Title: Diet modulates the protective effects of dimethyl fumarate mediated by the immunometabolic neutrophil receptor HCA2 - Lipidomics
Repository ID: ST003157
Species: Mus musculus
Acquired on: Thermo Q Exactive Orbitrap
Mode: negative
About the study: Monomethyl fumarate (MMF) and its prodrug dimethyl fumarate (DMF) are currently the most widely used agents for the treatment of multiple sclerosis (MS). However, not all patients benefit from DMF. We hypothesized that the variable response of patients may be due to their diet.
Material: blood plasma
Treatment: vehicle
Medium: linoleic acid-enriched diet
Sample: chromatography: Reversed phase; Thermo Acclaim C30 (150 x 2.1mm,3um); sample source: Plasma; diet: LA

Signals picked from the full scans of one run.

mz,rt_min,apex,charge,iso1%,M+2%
815.600,10.49,9.6e5,-,-,-
773.535,10.49,6.4e5,-,-,-
2466.723,10.49,5.9e5,-,-,-
1671.142,10.49,5.4e5,1,123,-
2371.727,10.49,5.1e5,-,-,-
2441.725,10.49,3.2e5,-,-,-
864.612,10.49,3.1e5,-,-,-
1584.119,10.56,1.0e6,-,-,-
2347.720,10.56,5.8e5,1,151,-
2367.714,10.56,3.5e5,1,84,-
2431.729,10.56,2.5e5,1,105,-
1608.179,10.62,8.0e5,-,-,-
821.566,10.62,6.9e5,1,64,-
805.188,10.62,6.5e5,2,113,-
796.546,10.62,6.4e5,-,-,-
281.248,10.62,6.0e5,-,-,-
1496.497,10.62,5.6e5,-,-,-
2407.719,10.62,5.3e5,1,64,-
1603.166,10.62,4.9e5,1,109,92
1554.124,10.62,4.8e5,1,115,-
886.580,10.62,4.2e5,-,-,-
1650.150,10.62,3.5e5,-,-,-
1557.123,10.62,2.7e5,-,-,-
2337.732,10.62,2.6e5,1,138,-
2459.706,10.62,2.5e5,1,118,-
934.535,10.62,2.2e5,-,-,-
750.539,10.68,6.3e5,-,-,-
1700.128,10.68,5.7e5,-,-,-
261.199,10.68,3.0e5,-,-,-
261.087,10.68,2.4e5,-,-,-
845.611,10.74,9.1e5,-,-,-
830.527,10.74,8.7e5,-,-,-
940.552,10.74,6.3e5,-,-,-
812.543,10.74,3.3e5,-,-,-
1702.136,10.74,2.4e5,-,-,-
834.604,10.80,9.0e5,-,-,-
2443.731,10.80,7.4e5,-,-,-
2467.739,10.80,5.8e5,1,137,-
808.551,10.80,3.8e5,-,-,-
1629.185,10.87,3.4e5,-,-,-
948.596,10.87,2.7e5,-,-,-
844.564,10.91,1.0e6,1,61,38
2491.738,10.91,6.7e5,1,136,104
871.576,10.91,6.1e5,-,-,-
1678.205,10.91,5.4e5,1,74,64
795.516,10.91,4.4e5,-,-,-
1624.189,10.91,2.9e5,1,77,-
906.622,10.91,1.9e5,-,-,-
814.597,10.97,9.6e5,-,-,-
2517.754,10.97,6.4e5,1,148,107
1802.161,10.97,5.8e5,-,-,-
936.597,10.97,4.6e5,1,56,-
2610.737,10.97,4.1e5,-,-,-
1652.188,10.97,2.8e5,-,-,-
690.508,10.97,2.8e5,-,-,-
1527.116,10.97,1.4e5,-,-,-
1651.205,10.97,1.4e5,-,-,-
1452.857,11.03,9.9e5,1,79,-
1800.157,11.03,9.8e5,-,-,-
833.555,11.03,7.0e5,-,-,-
1657.168,11.03,1.4e5,-,-,-
840.611,11.08,8.8e5,1,54,-
2494.751,11.08,7.9e5,1,89,47
2562.734,11.08,4.6e5,-,-,-
2527.722,11.14,5.5e5,-,-,-
792.579,11.14,3.7e5,-,-,-
267.092,11.20,9.8e5,-,-,-
2376.756,11.20,8.9e5,1,94,42
266.869,11.20,8.4e5,3,65,-
1660.211,11.20,7.9e5,-,-,-
1502.117,11.20,7.5e5,1,85,-
1616.408,11.20,7.5e5,-,-,-
774.547,11.20,6.4e5,1,52,-
847.584,11.20,5.8e5,1,65,-
831.213,11.20,5.7e5,-,-,-
912.592,11.20,5.4e5,1,57,-
279.232,11.20,4.4e5,-,-,-
404.047,11.20,4.1e5,2,49,-
404.298,11.20,4.0e5,-,-,-
266.972,11.20,3.7e5,-,-,-
699.496,11.20,3.4e5,-,-,-
2445.773,11.20,2.2e5,1,84,-
283.264,11.20,1.6e5,-,-,-
584.525,11.26,8.8e5,-,-,-
1606.158,11.26,4.9e5,1,104,-
872.605,11.26,4.6e5,1,62,-
1529.136,11.26,4.4e5,-,-,-
1662.214,11.26,4.3e5,-,-,-
875.569,11.26,3.8e5,-,-,-
2415.782,11.26,3.6e5,-,-,-
2391.749,11.26,2.4e5,1,132,88
274.534,11.26,1.3e5,-,-,-
850.563,11.32,6.3e5,1,33,-
862.596,11.32,4.6e5,-,-,-
838.557,11.32,2.3e5,-,-,-
1634.180,11.32,1.9e5,-,-,-
792.556,11.37,6.7e5,1,59,-
2537.735,11.37,5.0e5,1,135,-
2408.717,11.37,4.2e5,-,-,-
1605.190,11.37,3.8e5,-,-,-
758.536,11.37,3.7e5,-,-,-
1628.186,11.37,3.7e5,1,121,-
827.564,11.37,3.4e5,-,-,-
782.572,11.37,3.2e5,-,-,-
1729.201,11.37,1.2e5,-,-,-
834.566,11.42,7.3e5,1,61,23
2434.739,11.42,2.6e5,1,172,-
2605.729,11.42,2.3e5,1,137,104
812.546,11.42,2.2e5,-,-,-
902.517,11.48,6.4e5,1,55,-
1717.145,11.48,4.7e5,1,104,59
1639.239,11.48,4.6e5,-,-,-
1688.098,11.48,4.4e5,1,111,63
1707.231,11.48,2.3e5,-,-,-
1757.089,11.48,2.1e5,-,-,-
784.552,11.48,1.8e5,-,-,-
2563.747,11.48,1.2e5,-,-,-
798.610,11.48,1.2e5,-,-,-
1028.537,11.48,1.1e5,-,-,-
1480.892,11.48,9.2e4,-,-,-
892.608,11.54,8.7e5,1,55,-
1820.145,11.54,6.6e5,1,95,56
793.623,11.54,6.4e5,1,46,-
901.589,11.54,6.2e5,1,41,-
921.632,11.54,4.9e5,1,55,-
815.633,11.54,3.4e5,-,-,-
1888.132,11.54,3.3e5,1,109,69
2674.712,11.54,1.9e5,-,-,-
1777.160,11.54,1.7e5,-,-,-
990.569,11.54,1.5e5,-,-,-
915.571,11.54,1.3e5,-,-,-
1834.158,11.54,9.8e4,-,-,-
1102.543,11.59,8.2e5,-,-,-
789.615,11.59,6.0e5,-,-,-
872.564,11.59,3.4e5,1,39,-
980.585,11.59,2.1e5,-,-,-
405.190,11.59,1.9e5,-,-,-
1048.569,11.59,1.8e5,-,-,-
1956.121,11.59,1.8e5,1,103,-
1726.141,11.59,1.4e5,1,102,-
940.557,11.59,1.3e5,-,-,-
762.567,11.65,7.3e5,1,45,-
792.580,11.65,6.7e5,1,44,-
1803.178,11.65,4.6e5,-,-,-
879.662,11.65,2.3e5,-,-,-
914.650,11.65,1.7e5,-,-,-
1528.132,11.71,6.2e5,1,99,-
1646.130,11.71,4.8e5,1,103,-
780.592,11.71,3.8e5,-,-,-
1652.222,11.71,3.1e5,1,89,-
754.576,11.71,2.6e5,-,-,-
1854.199,11.71,2.5e5,-,-,-
1626.208,11.71,2.2e5,1,102,-
890.629,11.71,2.2e5,-,-,-
2682.757,11.71,1.2e5,-,-,-
2503.812,11.76,9.0e5,1,147,-
2528.818,11.76,8.4e5,1,93,-
1654.206,11.76,7.9e5,1,98,83
1784.203,11.76,7.0e5,1,117,63
1623.137,11.76,4.2e5,1,53,-
2478.801,11.76,3.8e5,1,210,-
788.546,11.76,3.6e5,-,-,-
1676.222,11.76,3.5e5,1,88,78
870.579,11.76,3.1e5,1,59,-
1852.189,11.76,3.0e5,-,-,-
2595.796,11.76,2.8e5,1,181,-
2453.796,11.76,2.6e5,1,138,104
1723.198,11.76,2.4e5,-,-,-
2521.784,11.76,2.4e5,1,86,100
2546.786,11.76,2.4e5,-,-,-
728.562,11.76,2.2e5,-,-,-
2365.744,11.76,2.1e5,-,-,-
897.597,11.76,2.0e5,-,-,-
962.610,11.76,2.0e5,-,-,-
2614.778,11.76,2.0e5,1,157,-
1682.227,11.76,1.9e5,-,-,-
2665.784,11.76,1.8e5,-,-,-
1600.189,11.76,1.6e5,1,88,-
2457.766,11.76,1.6e5,-,-,-
1713.198,11.76,1.6e5,-,-,-
856.744,11.76,1.5e5,-,-,-
1745.211,11.76,1.5e5,-,-,-
900.635,11.82,9.0e5,1,58,15
724.530,11.82,8.2e5,1,46,-
1828.189,11.82,7.0e5,1,125,68
2547.793,11.82,5.9e5,1,100,82
2571.801,11.82,5.3e5,1,145,-
800.563,11.82,3.5e5,-,-,-
1698.187,11.82,3.3e5,1,104,102
2639.784,11.82,2.6e5,1,190,-
2467.799,11.82,2.3e5,-,-,-
2535.784,11.82,2.2e5,1,65,-
2510.786,11.82,2.0e5,1,93,-
2441.789,11.82,2.0e5,1,130,-
857.276,11.82,1.6e5,-,-,-
2590.772,11.82,1.6e5,1,80,-
1725.207,11.82,1.5e5,-,-,-
1660.184,11.82,1.5e5,1,64,-
2578.766,11.82,1.0e5,-,-,-
2563.774,11.82,9.3e4,1,157,-
1586.150,11.89,6.9e5,1,95,52
842.534,11.89,6.2e5,1,58,-
846.579,11.89,5.4e5,-,-,-
886.580,11.89,5.3e5,1,54,-
841.648,11.89,4.8e5,1,54,-
1472.881,11.89,4.3e5,1,71,-
784.551,11.89,4.1e5,-,-,-
856.499,11.89,3.2e5,-,-,-
1896.178,11.89,2.3e5,1,107,80
2683.763,11.89,2.0e5,1,106,92
954.569,11.89,1.8e5,1,46,-
1726.183,11.89,1.8e5,-,-,-
986.568,11.89,1.8e5,-,-,-
1964.163,11.89,1.4e5,1,103,-
2707.757,11.89,1.3e5,1,182,-
1751.214,11.89,1.1e5,-,-,-
2657.755,11.89,1.1e5,1,111,88
1804.189,11.95,1.0e6,1,101,64
838.598,11.95,8.8e5,1,53,-
1712.185,11.95,3.5e5,-,-,-
835.604,11.95,2.4e5,-,-,-
1766.179,11.95,1.9e5,1,90,66
968.623,11.95,1.3e5,-,-,-
1834.167,11.95,1.2e5,1,70,-
1823.179,11.95,9.9e4,-,-,-
704.561,12.01,8.6e5,1,47,-
1602.205,12.01,8.4e5,1,92,53
810.567,12.01,6.7e5,1,55,-
1739.204,12.01,5.6e5,1,50,-
1872.175,12.01,5.4e5,1,109,75
1576.189,12.01,4.1e5,1,108,52
1778.174,12.01,2.9e5,1,87,66
874.604,12.01,2.0e5,-,-,-
939.617,12.01,1.8e5,-,-,-
1846.165,12.01,1.8e5,1,98,-
832.570,12.01,1.5e5,-,-,-
2524.775,12.01,1.4e5,-,-,-
2752.756,12.01,1.3e5,1,124,-
1889.164,12.01,1.3e5,1,80,-
1729.172,12.01,1.1e5,-,-,-
850.644,12.06,9.1e5,1,49,-
804.638,12.06,3.9e5,-,-,-
914.567,12.06,2.8e5,1,50,41
1681.225,12.06,2.4e5,-,-,-
1006.601,12.06,1.9e5,-,-,-
815.632,12.06,1.9e5,-,-,-
879.660,12.06,1.4e5,-,-,-
1054.558,12.06,1.3e5,-,-,-
909.642,12.06,1.3e5,-,-,-
2413.797,12.06,1.2e5,-,-,-
1862.149,12.06,1.0e5,1,98,77
1915.153,12.06,1.0e5,1,81,-
1816.196,12.06,1.0e5,1,111,-
2820.736,12.06,9.2e4,-,-,-
1714.178,12.06,8.6e4,-,-,-
1466.875,12.12,8.8e5,1,74,34
752.562,12.12,5.4e5,1,53,-
936.597,12.12,4.4e5,1,50,-
1940.165,12.12,3.7e5,1,93,69
808.587,12.12,2.6e5,-,-,-
2008.150,12.12,2.0e5,1,109,69
982.556,12.12,1.9e5,1,66,62
1004.584,12.12,1.7e5,1,81,-
1074.589,12.12,1.7e5,1,55,-
1748.211,12.12,1.7e5,1,101,90
1050.544,12.12,1.6e5,1,62,-
1009.576,12.12,1.5e5,-,-,-
1794.169,12.12,1.4e5,1,110,90
1072.572,12.12,1.2e5,-,-,-
1036.611,12.12,1.1e5,-,-,-
780.560,12.12,1.0e5,-,-,-
1104.600,12.12,9.5e4,-,-,-
1122.545,12.12,9.2e4,-,-,-
1931.144,12.12,7.0e4,-,-,-
1957.153,12.12,6.7e4,-,-,-
1128.559,12.17,8.3e5,1,58,21
1264.532,12.17,2.5e5,1,58,-
674.515,12.17,2.1e5,-,-,-
786.613,12.17,2.0e5,1,55,-
740.607,12.17,1.8e5,-,-,-
2076.140,12.17,1.2e5,1,90,73
1142.577,12.17,1.2e5,1,66,-
1077.561,12.17,1.1e5,1,66,-
1035.559,12.17,1.1e5,-,-,-
1210.564,12.17,9.9e4,-,-,-
879.597,12.17,7.5e4,-,-,-
1278.548,12.17,7.2e4,-,-,-
1849.155,12.17,6.5e4,-,-,-
1213.533,12.17,5.8e4,-,-,-
1196.547,12.22,4.5e5,1,59,22
901.584,12.22,3.8e5,1,50,-
772.633,12.22,2.1e5,-,-,-
1332.522,12.22,1.6e5,1,57,-
1702.200,12.22,1.6e5,-,-,-
994.555,12.22,1.4e5,1,83,-
905.679,12.22,1.3e5,-,-,-
1769.178,12.22,1.2e5,1,111,-
885.604,12.22,1.1e5,-,-,-
1118.529,12.22,1.1e5,-,-,-
1905.150,12.22,8.9e4,-,-,-
1186.516,12.22,8.8e4,-,-,-
1145.551,12.22,8.8e4,-,-,-
1062.543,12.22,8.0e4,1,81,-
1025.560,12.26,5.0e5,1,51,-
860.546,12.26,4.4e5,1,51,-
836.545,12.26,3.8e5,-,-,-
768.520,12.26,3.5e5,-,-,-
1093.548,12.26,3.1e5,1,64,-
928.534,12.26,2.1e5,1,63,-
756.593,12.26,2.0e5,1,43,-
927.574,12.26,1.4e5,-,-,-
996.520,12.26,1.4e5,-,-,-
730.542,12.26,1.3e5,-,-,-
1102.541,12.26,1.3e5,1,65,-
952.589,12.26,1.2e5,-,-,-
1837.162,12.26,9.4e4,1,116,-
940.549,12.26,8.5e4,-,-,-
844.551,12.32,8.6e5,1,48,-
1170.527,12.32,8.0e4,-,-,-
866.630,12.37,9.7e5,1,46,-
980.584,12.37,6.7e5,1,45,-
738.511,12.37,6.6e5,1,42,-
956.678,12.37,5.1e5,1,63,-
1048.573,12.37,4.6e5,1,44,-
834.570,12.37,3.2e5,1,56,-
1116.559,12.37,2.4e5,-,-,-
786.566,12.37,1.6e5,-,-,-
726.547,12.43,9.2e5,1,39,-
950.613,12.43,8.5e5,1,56,-
780.593,12.43,6.3e5,1,53,-
908.602,12.43,5.6e5,1,52,-
1018.601,12.43,3.1e5,1,62,-
1792.196,12.43,2.6e5,1,91,67
1589.172,12.43,1.6e5,-,-,-
1656.220,12.49,9.4e5,1,111,59
1887.194,12.49,7.7e5,1,98,37
1694.232,12.49,7.4e5,1,99,62
822.604,12.49,5.9e5,1,39,-
1652.224,12.49,5.8e5,1,92,56
1515.384,12.49,5.5e5,-,-,-
1724.206,12.49,5.3e5,1,91,-
873.596,12.49,5.2e5,1,63,-
1522.899,12.49,4.8e5,1,75,40
982.690,12.49,4.5e5,1,55,-
764.527,12.49,4.3e5,-,-,-
2015.853,12.49,4.0e5,-,-,-
1564.157,12.49,4.0e5,-,-,-
1762.221,12.49,3.0e5,1,95,65
810.566,12.49,2.8e5,-,-,-
1720.208,12.49,2.3e5,1,127,-
2428.452,12.49,2.0e5,1,130,97
1727.197,12.49,1.7e5,-,-,-
1683.241,12.49,1.6e5,-,-,-
1831.206,12.49,1.5e5,-,-,-
895.630,12.49,1.3e5,-,-,-
1570.553,12.49,1.3e5,-,-,-
941.589,12.49,1.3e5,-,-,-
1678.035,12.49,1.2e5,-,-,-
1804.189,12.55,1.0e6,1,102,62
900.635,12.55,8.9e5,1,63,20
846.580,12.55,6.2e5,1,56,48
1921.686,12.55,5.9e5,-,-,-
2479.812,12.55,5.4e5,1,131,-
2360.474,12.55,5.4e5,1,150,-
343.995,12.55,4.7e5,-,-,-
1643.044,12.55,4.6e5,2,117,-
1608.545,12.55,4.6e5,2,186,-
780.556,12.55,4.4e5,-,-,-
2547.800,12.55,4.4e5,1,129,-
938.612,12.55,4.1e5,1,53,-
2049.845,12.55,3.5e5,-,-,-
1955.182,12.55,3.3e5,-,-,-
1616.863,12.55,3.3e5,1,80,32
1480.734,12.55,2.8e5,-,-,-
2615.783,12.55,2.2e5,1,174,-
2684.779,12.55,2.1e5,1,85,-
1237.241,12.55,2.0e5,2,83,-
1563.552,12.55,1.9e5,-,-,-
1604.039,12.55,1.9e5,-,-,-
877.583,12.55,1.7e5,-,-,-
986.568,12.55,1.6e5,-,-,-
1271.235,12.55,1.5e5,-,-,-
1464.896,12.62,5.5e5,-,-,-
1872.174,12.62,5.0e5,1,103,63
810.604,12.62,4.5e5,-,-,-
1940.165,12.62,2.6e5,1,97,-
914.565,12.62,2.0e5,-,-,-
2753.760,12.62,1.3e5,-,-,-
1007.602,12.62,1.1e5,-,-,-
361.164,12.67,6.4e5,1,22,-
1641.255,12.67,5.9e5,-,-,-
1709.241,12.67,4.0e5,-,-,-
892.643,12.67,1.7e5,-,-,-
1277.809,12.74,7.6e5,-,-,-
1712.202,12.74,6.3e5,1,106,-
1619.196,12.74,5.5e5,-,-,-
564.537,12.74,5.4e5,-,-,-
906.623,12.74,4.5e5,-,-,-
702.547,12.74,4.2e5,-,-,-
728.559,12.74,3.9e5,-,-,-
